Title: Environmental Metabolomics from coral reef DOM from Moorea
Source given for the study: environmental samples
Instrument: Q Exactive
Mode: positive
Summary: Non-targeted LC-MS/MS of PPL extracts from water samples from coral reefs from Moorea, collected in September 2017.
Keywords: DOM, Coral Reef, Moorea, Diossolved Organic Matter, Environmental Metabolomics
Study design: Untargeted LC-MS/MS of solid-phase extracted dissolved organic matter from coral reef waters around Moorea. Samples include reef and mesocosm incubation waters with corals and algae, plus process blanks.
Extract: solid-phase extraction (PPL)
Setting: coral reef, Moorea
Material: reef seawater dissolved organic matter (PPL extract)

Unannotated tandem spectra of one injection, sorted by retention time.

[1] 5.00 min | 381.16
- 173.096;350
- 215.108;368
- 229.123;447
- 257.118;472
- 271.134;437
- 299.128;597
- 299.233;466
- 303.125;370
- 317.139;617
- 335.150;351
- 345.134;613
- 345.171;433
- 363.147;765
- 381.155;999

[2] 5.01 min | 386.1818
- 245.118;227
- 259.133;302
- 273.113;205
- 287.128;419
- 291.123;265
- 294.113;199
- 305.139;624
- 315.123;278
- 323.150;422
- 333.134;632
- 333.171;227
- 351.145;999
- 351.182;222
- 369.155;554

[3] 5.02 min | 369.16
- 161.096;552
- 203.108;499
- 217.123;545
- 227.108;476
- 231.103;475
- 245.117;601
- 259.134;645
- 287.129;999
- 291.124;601
- 305.139;802
- 333.134;821
- 337.109;650
- 351.143;738
- 352.144;470

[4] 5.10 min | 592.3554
- 87.044;55
- 89.060;378
- 117.055;999
- 117.091;16
- 131.070;18
- 133.086;251
- 161.081;113
- 177.113;64
- 221.139;12
- 249.133;15
- 447.348;13
- 575.329;19

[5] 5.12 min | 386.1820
- 245.117;193
- 259.133;270
- 273.113;189
- 277.145;195
- 287.129;420
- 291.124;239
- 305.139;615
- 315.123;213
- 323.150;402
- 333.134;557
- 333.171;247
- 351.145;999
- 351.182;204
- 369.155;430

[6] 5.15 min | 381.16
- 215.107;452
- 229.122;452
- 243.138;478
- 257.118;529
- 271.134;620
- 289.144;444
- 299.129;574
- 303.124;451
- 317.139;901
- 327.160;383
- 335.150;507
- 345.134;692
- 345.171;567
- 363.146;999

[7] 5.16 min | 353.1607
- 119.086;394
- 157.101;391
- 187.112;427
- 201.091;390
- 215.107;400
- 229.123;481
- 243.138;413
- 257.117;368
- 271.133;673
- 289.144;833
- 307.155;390
- 317.139;998
- 335.150;999
- 353.160;943

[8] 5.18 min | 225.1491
- 85.029;999
- 99.044;246
- 107.086;165
- 109.065;89
- 121.101;108
- 123.081;118
- 123.117;628
- 149.097;96
- 151.076;107
- 167.107;153
- 179.107;94
- 183.138;100
- 207.138;932
- 225.149;279

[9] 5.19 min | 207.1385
- 85.029;999
- 105.070;128
- 119.086;192
- 123.117;439
- 133.101;134
- 147.081;150
- 147.117;109
- 149.096;124
- 161.060;164
- 161.097;208
- 189.091;130
- 189.128;307
- 192.163;103
- 207.139;519

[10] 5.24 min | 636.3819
- 87.044;64
- 89.060;383
- 117.055;999
- 117.091;18
- 131.070;20
- 133.086;254
- 161.081;113
- 175.097;15
- 177.113;66
- 249.133;12
- 619.354;15
- 636.378;11

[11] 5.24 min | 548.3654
- 81.070;176
- 87.044;165
- 89.060;999
- 99.044;50
- 99.081;373
- 107.070;47
- 133.086;719
- 143.107;209
- 177.113;187
- 187.133;196
- 239.150;52
- 283.174;48
- 447.348;47
- 531.339;202

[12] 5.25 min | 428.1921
- 283.133;230
- 287.129;242
- 301.144;362
- 315.123;341
- 329.139;499
- 333.134;336
- 347.150;658
- 351.144;253
- 357.133;312
- 365.161;446
- 375.145;597
- 375.183;265
- 393.155;999
- 411.167;504

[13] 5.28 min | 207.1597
- 83.086;56
- 89.060;999
- 101.096;121
- 107.071;36
- 119.086;14
- 133.086;139
- 145.123;32
- 147.081;11
- 149.024;40
- 151.097;78
- 161.097;12
- 161.133;12
- 207.159;12

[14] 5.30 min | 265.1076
- 145.102;20
- 149.024;999
- 159.081;18
- 159.117;21
- 161.060;47
- 189.055;41
- 201.127;20
- 205.123;27
- 207.066;289
- 219.102;24
- 219.138;25
- 247.096;19
- 247.133;29
- 265.108;242

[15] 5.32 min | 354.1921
- 171.059;132
- 173.097;135
- 175.112;135
- 187.054;258
- 255.139;145
- 259.134;144
- 273.149;177
- 275.164;222
- 301.144;286
- 319.118;125
- 319.154;382
- 337.129;134
- 337.165;999
- 354.195;207

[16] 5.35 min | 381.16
- 107.086;484
- 229.122;678
- 257.118;656
- 271.134;600
- 289.145;526
- 299.128;692
- 299.165;554
- 317.139;937
- 317.175;538
- 335.150;491
- 345.053;481
- 345.134;798
- 345.171;626
- 363.145;999

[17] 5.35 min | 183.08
- 81.070;13
- 95.086;31
- 98.984;999
- 109.065;22
- 109.102;14
- 116.995;17
- 123.081;41
- 127.016;381
- 137.096;20
- 151.076;16
- 155.047;121
- 165.055;16
- 165.091;23
- 183.079;19

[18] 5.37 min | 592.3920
- 81.070;91
- 87.044;158
- 89.060;999
- 99.081;282
- 131.071;44
- 133.086;811
- 143.107;111
- 177.113;204
- 187.133;88
- 195.123;38
- 221.139;39
- 239.149;64
- 283.175;37
- 575.366;181

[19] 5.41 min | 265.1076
- 145.102;21
- 149.024;999
- 159.117;26
- 161.060;41
- 173.097;28
- 187.112;22
- 189.055;34
- 205.122;21
- 207.066;381
- 219.138;27
- 219.186;36
- 247.133;32
- 247.182;62
- 265.107;178

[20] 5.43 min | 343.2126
- 107.086;556
- 139.076;723
- 149.097;796
- 179.107;999
- 195.138;543
- 205.123;858
- 217.159;764
- 221.154;522
- 233.118;541
- 245.154;619
- 251.128;632
- 263.165;591
- 289.180;844
- 307.190;604

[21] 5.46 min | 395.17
- 187.112;416
- 225.128;391
- 243.140;444
- 253.123;390
- 271.133;496
- 285.149;539
- 299.129;440
- 313.144;702
- 317.140;553
- 331.155;847
- 349.166;457
- 359.150;798
- 377.161;999
- 395.170;854

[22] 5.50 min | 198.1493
- 83.086;12
- 95.050;8
- 109.101;44
- 110.097;57
- 136.022;23
- 137.084;8
- 137.096;28
- 138.091;32
- 151.009;10
- 152.144;209
- 170.154;24
- 179.994;25
- 180.139;636
- 198.149;999

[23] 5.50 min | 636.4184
- 81.070;92
- 87.044;176
- 89.060;999
- 99.081;237
- 113.096;31
- 131.070;48
- 133.086;713
- 143.107;130
- 177.113;149
- 187.133;94
- 231.160;43
- 283.174;40
- 447.347;41
- 619.393;108

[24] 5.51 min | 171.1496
- 83.086;121
- 89.071;748
- 171.149;999

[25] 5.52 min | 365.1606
- 157.102;423
- 173.097;424
- 213.128;426
- 241.123;507
- 255.138;555
- 259.133;559
- 273.149;486
- 283.133;582
- 301.144;863
- 319.155;530
- 329.139;556
- 347.150;999
- 347.186;812
- 365.158;999

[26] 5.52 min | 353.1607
- 119.086;526
- 159.117;533
- 187.112;657
- 215.108;527
- 229.123;636
- 243.139;691
- 247.133;508
- 271.133;752
- 275.128;585
- 289.144;976
- 307.155;472
- 317.139;999
- 335.150;937
- 353.158;803

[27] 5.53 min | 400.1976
- 259.134;271
- 273.150;272
- 287.129;256
- 301.145;555
- 305.139;245
- 319.119;264
- 319.155;713
- 329.140;333
- 337.166;388
- 347.151;742
- 347.187;250
- 365.123;313
- 365.161;999
- 383.173;421

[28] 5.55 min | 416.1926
- 137.060;485
- 155.071;889
- 167.071;306
- 195.066;323
- 227.091;330
- 245.102;999
- 317.139;292
- 321.134;272
- 335.149;402
- 353.160;288
- 363.145;498
- 367.140;284
- 381.155;729
- 399.166;308

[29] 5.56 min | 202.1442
- 79.055;61
- 81.070;25
- 83.086;102
- 93.070;43
- 97.101;326
- 107.086;296
- 124.112;92
- 125.096;489
- 135.081;247
- 142.123;133
- 152.107;82
- 153.091;214
- 170.118;999
- 171.102;37

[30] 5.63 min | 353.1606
- 109.065;410
- 145.101;475
- 173.096;409
- 187.113;429
- 215.107;451
- 229.123;642
- 243.139;625
- 271.134;631
- 289.144;792
- 307.155;453
- 317.139;897
- 317.175;418
- 335.150;999
- 353.160;935

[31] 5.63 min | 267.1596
- 107.086;238
- 119.086;165
- 121.101;372
- 133.101;167
- 147.081;158
- 161.097;205
- 165.091;290
- 175.149;185
- 203.144;999
- 221.119;149
- 221.154;275
- 231.139;345
- 249.149;421
- 267.159;210

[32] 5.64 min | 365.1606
- 99.044;739
- 157.102;486
- 171.117;478
- 241.123;561
- 259.133;531
- 283.134;540
- 301.144;983
- 307.152;694
- 319.155;720
- 329.139;631
- 329.175;564
- 347.149;931
- 347.186;999
- 365.158;976

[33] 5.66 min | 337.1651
- 119.086;235
- 157.102;293
- 171.117;318
- 173.097;271
- 213.128;298
- 217.123;265
- 231.139;286
- 245.154;282
- 255.139;255
- 273.149;563
- 291.160;324
- 301.144;491
- 319.155;641
- 337.166;999

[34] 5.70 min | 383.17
- 117.055;592
- 119.086;535
- 161.097;569
- 173.096;569
- 241.123;541
- 259.134;629
- 287.128;541
- 301.144;999
- 305.139;655
- 319.155;859
- 347.150;849
- 348.152;629
- 365.159;769
- 366.162;736

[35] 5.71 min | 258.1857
- 91.054;105
- 93.058;115
- 93.070;70
- 94.065;133
- 105.070;151
- 106.065;144
- 117.058;89
- 118.065;96
- 119.086;120
- 120.081;88
- 146.097;347
- 147.117;454
- 240.175;611
- 258.186;999

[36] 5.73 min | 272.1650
- 91.054;47
- 93.058;68
- 94.065;75
- 106.065;47
- 120.081;36
- 130.066;50
- 133.101;160
- 142.087;45
- 161.097;135
- 226.160;436
- 237.113;40
- 254.155;501
- 255.122;40
- 272.165;999

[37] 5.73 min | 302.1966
- 139.076;467
- 165.091;270
- 175.149;229
- 195.138;467
- 203.144;365
- 221.154;982
- 223.133;130
- 231.139;231
- 241.144;345
- 249.149;574
- 267.124;175
- 267.160;999
- 285.134;130
- 285.170;323

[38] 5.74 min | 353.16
- 107.086;531
- 145.101;452
- 173.096;545
- 187.112;559
- 201.128;458
- 229.123;637
- 243.138;562
- 271.133;624
- 275.129;609
- 289.144;891
- 307.155;555
- 317.139;882
- 335.150;960
- 353.159;999

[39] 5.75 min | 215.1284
- 79.055;15
- 81.070;33
- 93.070;23
- 95.086;999
- 97.065;27
- 103.039;233
- 105.070;12
- 107.086;15
- 121.029;13
- 123.081;44
- 125.096;14
- 141.091;66
- 159.102;161
- 215.128;205

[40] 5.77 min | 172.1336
- 81.070;52
- 83.086;46
- 85.065;21
- 91.054;33
- 93.070;27
- 95.086;69
- 109.101;999
- 111.080;43
- 119.086;82
- 137.096;62
- 155.107;149
- 172.134;22

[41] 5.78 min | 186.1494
- 79.055;46
- 81.070;55
- 91.054;257
- 93.070;232
- 95.086;788
- 100.076;44
- 109.101;835
- 112.112;63
- 119.086;513
- 134.097;150
- 136.112;85
- 137.096;999
- 154.123;349
- 186.149;974

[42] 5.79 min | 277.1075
- 121.029;999
- 121.065;81
- 123.044;182
- 135.081;120
- 161.097;54
- 171.081;75
- 183.066;119
- 189.091;167
- 205.098;43
- 213.092;61
- 217.087;325
- 231.102;202
- 259.097;213
- 277.108;73

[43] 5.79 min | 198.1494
- 79.055;127
- 81.070;173
- 93.070;261
- 95.086;135
- 97.065;206
- 100.076;108
- 107.086;292
- 111.117;126
- 135.117;831
- 152.144;784
- 153.128;356
- 170.154;163
- 180.139;205
- 198.149;999

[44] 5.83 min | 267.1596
- 81.070;363
- 107.086;413
- 119.086;478
- 121.101;379
- 133.102;427
- 161.097;355
- 165.092;750
- 175.149;566
- 203.144;999
- 221.154;866
- 231.139;469
- 249.113;622
- 249.149;657
- 267.159;573

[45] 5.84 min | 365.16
- 133.102;274
- 157.101;275
- 199.112;298
- 241.123;356
- 255.138;372
- 259.133;277
- 301.144;506
- 301.180;302
- 319.155;313
- 329.139;389
- 329.175;325
- 347.150;627
- 347.187;325
- 365.159;999

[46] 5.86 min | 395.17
- 89.060;377
- 107.086;371
- 145.102;405
- 243.139;373
- 271.134;364
- 285.149;560
- 299.128;402
- 313.144;554
- 317.139;344
- 331.155;861
- 349.164;420
- 359.150;572
- 377.161;766
- 395.169;999

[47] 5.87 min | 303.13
- 143.086;27
- 212.108;47
- 214.124;40
- 215.084;41
- 228.089;36
- 229.101;36
- 229.135;170
- 243.114;213
- 257.129;999
- 257.152;44
- 259.145;27
- 285.124;861
- 285.148;39
- 303.132;168

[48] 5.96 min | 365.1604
- 99.044;652
- 171.117;304
- 213.127;309
- 255.139;364
- 273.149;333
- 283.134;369
- 301.144;556
- 301.180;324
- 319.155;441
- 329.138;404
- 329.176;370
- 347.150;617
- 347.187;346
- 365.159;999

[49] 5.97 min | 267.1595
- 107.086;277
- 119.086;197
- 121.102;222
- 133.102;195
- 147.081;201
- 161.096;178
- 165.091;511
- 175.149;345
- 203.144;999
- 221.154;364
- 231.139;197
- 249.113;288
- 249.149;622
- 267.160;296

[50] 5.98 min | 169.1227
- 81.070;91
- 91.054;109
- 93.070;999
- 95.049;23
- 95.086;23
- 105.070;161
- 107.086;114
- 109.065;34
- 109.101;58
- 111.081;178
- 123.081;18
- 123.117;74
- 133.101;449
- 151.112;102

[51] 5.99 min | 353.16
- 145.101;516
- 161.097;456
- 173.097;439
- 187.112;528
- 229.123;539
- 243.138;606
- 271.133;704
- 275.129;472
- 289.144;800
- 307.155;526
- 317.139;629
- 335.149;999
- 335.186;488
- 353.159;988

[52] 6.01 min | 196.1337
- 95.086;12
- 105.070;26
- 107.086;22
- 109.101;13
- 122.097;23
- 133.065;21
- 136.076;12
- 150.092;101
- 150.128;33
- 152.107;17
- 163.099;14
- 164.107;84
- 178.123;999
- 196.134;968

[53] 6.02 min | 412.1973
- 271.133;180
- 285.149;276
- 299.128;195
- 303.159;213
- 313.143;369
- 317.139;256
- 331.155;653
- 331.192;193
- 335.150;214
- 341.139;170
- 349.166;353
- 359.150;588
- 377.160;999
- 395.172;599

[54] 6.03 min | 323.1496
- 109.065;268
- 157.101;259
- 159.117;245
- 171.117;286
- 217.123;322
- 231.139;273
- 245.118;296
- 259.134;379
- 277.144;376
- 287.129;266
- 287.165;266
- 305.139;452
- 305.175;341
- 323.148;999

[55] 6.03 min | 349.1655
- 119.086;215
- 145.102;238
- 157.102;245
- 219.067;259
- 225.128;217
- 239.144;227
- 243.138;250
- 257.154;284
- 285.149;479
- 303.160;303
- 313.144;312
- 331.155;516
- 331.192;249
- 349.165;999

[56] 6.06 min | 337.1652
- 119.086;360
- 145.102;343
- 157.102;409
- 159.117;370
- 171.117;322
- 231.139;372
- 259.133;379
- 273.149;606
- 291.159;449
- 301.144;463
- 301.180;395
- 319.155;796
- 319.192;334
- 337.164;999

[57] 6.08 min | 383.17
- 109.065;665
- 119.086;598
- 203.108;643
- 217.122;653
- 259.133;656
- 273.149;859
- 287.129;619
- 301.144;699
- 319.155;999
- 347.149;754
- 348.151;703
- 365.161;683
- 366.159;822
- 383.167;635

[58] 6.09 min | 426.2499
- 79.055;121
- 94.065;152
- 95.049;113
- 96.081;999
- 97.065;148
- 99.044;362
- 114.092;163
- 184.097;145
- 231.139;130
- 277.144;114
- 373.167;116
- 391.179;179
- 408.240;597
- 426.253;390

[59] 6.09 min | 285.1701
- 81.070;236
- 95.086;258
- 123.081;256
- 137.133;999
- 147.081;184
- 163.112;209
- 165.091;839
- 193.086;555
- 203.144;301
- 211.097;991
- 221.154;166
- 227.128;464
- 249.149;260
- 267.159;370

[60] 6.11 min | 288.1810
- 96.081;300
- 111.044;104
- 114.092;999
- 115.076;50
- 129.091;211
- 143.071;32
- 146.118;112
- 178.123;83
- 180.139;43
- 206.118;250
- 224.129;405
- 228.160;177
- 256.155;372
- 288.182;96

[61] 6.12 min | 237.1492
- 93.070;50
- 107.086;43
- 109.065;57
- 121.065;66
- 131.086;53
- 135.081;63
- 137.060;60
- 159.117;267
- 163.076;86
- 173.133;42
- 177.128;97
- 181.086;155
- 219.139;104
- 237.149;999

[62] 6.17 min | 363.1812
- 87.044;999
- 105.055;225
- 155.071;491
- 156.103;87
- 157.102;75
- 173.081;216
- 191.092;110
- 271.170;74
- 285.149;79
- 299.165;155
- 317.175;95
- 327.159;124
- 345.172;205
- 363.181;293

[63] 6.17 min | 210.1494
- 93.070;32
- 107.086;34
- 136.076;110
- 138.092;34
- 140.071;36
- 149.084;44
- 149.097;30
- 150.092;436
- 154.086;71
- 164.107;50
- 164.143;40
- 182.154;77
- 192.139;940
- 210.149;999

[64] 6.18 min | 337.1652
- 145.102;344
- 157.101;349
- 159.117;359
- 171.117;351
- 213.128;315
- 217.123;336
- 231.139;397
- 245.155;355
- 259.133;370
- 273.149;653
- 291.160;407
- 301.144;503
- 319.154;807
- 337.165;999

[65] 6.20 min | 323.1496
- 117.055;430
- 145.102;400
- 159.117;387
- 171.117;434
- 217.123;355
- 231.139;442
- 245.118;414
- 259.134;560
- 277.144;396
- 287.129;413
- 287.165;547
- 305.139;836
- 305.176;606
- 323.149;999

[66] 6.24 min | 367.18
- 107.086;444
- 117.091;999
- 119.086;468
- 159.117;458
- 189.128;605
- 243.138;535
- 257.154;487
- 285.149;483
- 289.144;510
- 303.159;923
- 331.154;621
- 332.188;985
- 349.165;772
- 367.176;749

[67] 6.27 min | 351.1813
- 119.086;239
- 133.102;229
- 145.102;239
- 159.117;230
- 171.117;229
- 227.143;191
- 259.134;230
- 269.154;225
- 273.149;202
- 287.164;323
- 315.159;358
- 333.134;256
- 333.170;455
- 351.179;999

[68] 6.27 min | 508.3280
- 89.060;39
- 93.070;48
- 95.086;40
- 99.044;37
- 105.070;35
- 110.097;472
- 135.081;35
- 416.320;37
- 434.328;91
- 455.211;43
- 472.307;128
- 473.230;40
- 490.318;527
- 508.330;999

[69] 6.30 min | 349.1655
- 157.102;240
- 159.117;222
- 164.071;308
- 197.133;233
- 225.128;242
- 229.122;227
- 243.138;239
- 257.155;303
- 285.149;414
- 303.160;368
- 313.144;269
- 331.155;603
- 331.192;265
- 349.164;999

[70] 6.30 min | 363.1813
- 81.070;260
- 119.086;229
- 133.101;230
- 145.101;194
- 157.101;247
- 239.145;206
- 281.154;217
- 285.149;221
- 299.165;395
- 317.139;207
- 317.175;290
- 327.160;301
- 345.171;501
- 363.181;999

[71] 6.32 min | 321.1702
- 133.102;152
- 145.102;176
- 157.102;149
- 159.117;143
- 171.117;133
- 173.097;149
- 229.123;132
- 243.139;140
- 257.154;240
- 275.165;179
- 285.149;191
- 303.123;149
- 303.159;380
- 321.169;999

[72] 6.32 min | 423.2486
- 95.086;76
- 99.044;59
- 107.086;69
- 109.065;73
- 119.086;73
- 157.102;62
- 159.081;59
- 215.108;61
- 341.177;80
- 359.190;68
- 369.170;70
- 387.183;71
- 405.194;78
- 423.248;999

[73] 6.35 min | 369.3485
- 84.081;148
- 109.102;51
- 133.102;53
- 161.096;56
- 173.097;52
- 185.133;54
- 305.138;59
- 321.327;445
- 333.327;130
- 334.173;70
- 334.311;87
- 351.185;54
- 351.338;479
- 369.349;999

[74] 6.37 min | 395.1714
- 105.070;658
- 107.086;642
- 109.065;601
- 119.086;645
- 145.101;722
- 157.102;616
- 271.133;640
- 285.149;752
- 313.144;633
- 317.139;611
- 331.155;997
- 349.165;677
- 359.150;853
- 377.157;999

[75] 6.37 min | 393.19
- 121.065;337
- 171.117;371
- 183.117;342
- 269.152;334
- 283.133;334
- 283.167;348
- 311.164;610
- 315.160;346
- 329.139;491
- 329.176;588
- 357.171;576
- 375.135;399
- 375.184;708
- 393.192;999

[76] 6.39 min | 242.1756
- 81.070;169
- 95.086;282
- 105.070;124
- 119.086;192
- 123.081;169
- 133.102;179
- 135.117;108
- 137.133;160
- 161.133;999
- 171.117;224
- 179.143;601
- 189.128;387
- 207.139;331
- 225.149;181

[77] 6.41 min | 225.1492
- 97.065;211
- 107.086;214
- 109.065;999
- 119.086;246
- 121.102;221
- 123.081;213
- 147.081;211
- 147.117;221
- 149.096;200
- 151.076;212
- 165.092;423
- 179.107;250
- 207.139;350
- 225.149;373

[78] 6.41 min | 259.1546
- 79.055;81
- 81.070;76
- 83.086;181
- 93.070;97
- 97.101;621
- 107.086;301
- 125.096;999
- 135.081;215
- 153.091;163
- 157.123;67
- 171.102;121
- 189.113;405
- 203.128;399
- 259.155;398

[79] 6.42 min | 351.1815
- 107.086;344
- 145.102;374
- 157.102;363
- 171.117;389
- 199.112;364
- 245.154;364
- 269.154;392
- 287.164;592
- 305.139;389
- 305.175;442
- 315.159;650
- 333.133;370
- 333.170;790
- 351.180;999

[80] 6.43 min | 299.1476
- 81.070;200
- 93.070;219
- 95.086;193
- 107.086;246
- 119.086;202
- 121.101;194
- 133.101;267
- 161.097;216
- 203.107;247
- 217.123;185
- 221.118;235
- 235.133;223
- 267.122;179
- 299.147;999

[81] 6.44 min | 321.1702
- 107.086;199
- 119.086;213
- 157.102;228
- 159.118;221
- 161.096;202
- 173.096;237
- 201.128;193
- 243.138;263
- 257.154;401
- 261.149;356
- 275.165;236
- 285.149;368
- 303.160;587
- 321.170;999

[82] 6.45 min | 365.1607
- 119.086;310
- 157.101;306
- 171.117;378
- 241.123;341
- 255.138;302
- 259.134;307
- 301.144;558
- 301.180;310
- 319.155;350
- 329.139;335
- 329.176;494
- 347.149;451
- 347.187;512
- 365.158;999

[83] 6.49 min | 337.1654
- 119.086;318
- 145.101;297
- 159.117;291
- 171.118;320
- 185.133;281
- 231.139;348
- 245.154;308
- 255.139;278
- 259.134;299
- 273.149;469
- 291.160;383
- 301.144;330
- 319.155;807
- 337.164;999

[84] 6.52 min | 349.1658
- 119.086;264
- 157.102;230
- 171.117;276
- 183.117;225
- 187.112;219
- 229.123;224
- 243.138;285
- 257.154;270
- 285.149;447
- 303.159;332
- 313.144;295
- 331.155;512
- 331.192;346
- 349.165;999

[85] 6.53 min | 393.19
- 109.065;272
- 145.102;288
- 147.081;268
- 157.102;278
- 173.096;289
- 241.123;300
- 269.155;299
- 311.164;371
- 315.160;301
- 329.175;353
- 357.170;380
- 375.138;413
- 375.182;497
- 393.190;999

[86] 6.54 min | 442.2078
- 301.144;416
- 329.138;477
- 343.154;483
- 343.192;420
- 347.149;450
- 361.165;696
- 371.186;419
- 375.143;427
- 379.176;495
- 389.154;552
- 389.202;558
- 393.153;435
- 407.167;999
- 425.178;466

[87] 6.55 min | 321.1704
- 107.086;247
- 119.086;244
- 145.101;264
- 159.117;254
- 171.117;274
- 173.097;231
- 215.144;268
- 243.139;254
- 257.154;515
- 275.165;384
- 285.149;354
- 303.123;242
- 303.160;657
- 321.170;999

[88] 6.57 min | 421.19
- 93.070;160
- 95.049;155
- 107.086;165
- 119.086;166
- 133.102;146
- 157.101;156
- 161.096;154
- 297.149;173
- 325.143;145
- 343.155;145
- 357.170;210
- 385.162;219
- 403.173;300
- 421.185;999

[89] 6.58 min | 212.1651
- 81.070;243
- 83.086;329
- 93.070;274
- 95.086;117
- 97.065;129
- 107.086;206
- 111.081;115
- 121.101;163
- 149.133;619
- 159.117;101
- 166.159;879
- 167.143;217
- 184.170;137
- 212.165;999

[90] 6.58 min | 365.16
- 109.065;330
- 119.086;367
- 157.102;393
- 159.117;374
- 171.117;355
- 213.128;327
- 283.170;333
- 301.144;474
- 301.180;378
- 319.154;468
- 329.176;450
- 347.149;508
- 347.187;638
- 365.158;999

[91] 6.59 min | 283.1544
- 107.086;219
- 119.086;164
- 123.081;156
- 125.096;999
- 139.076;178
- 145.101;150
- 149.097;149
- 159.117;158
- 177.092;175
- 181.087;163
- 205.123;199
- 219.139;168
- 223.134;164
- 265.144;278
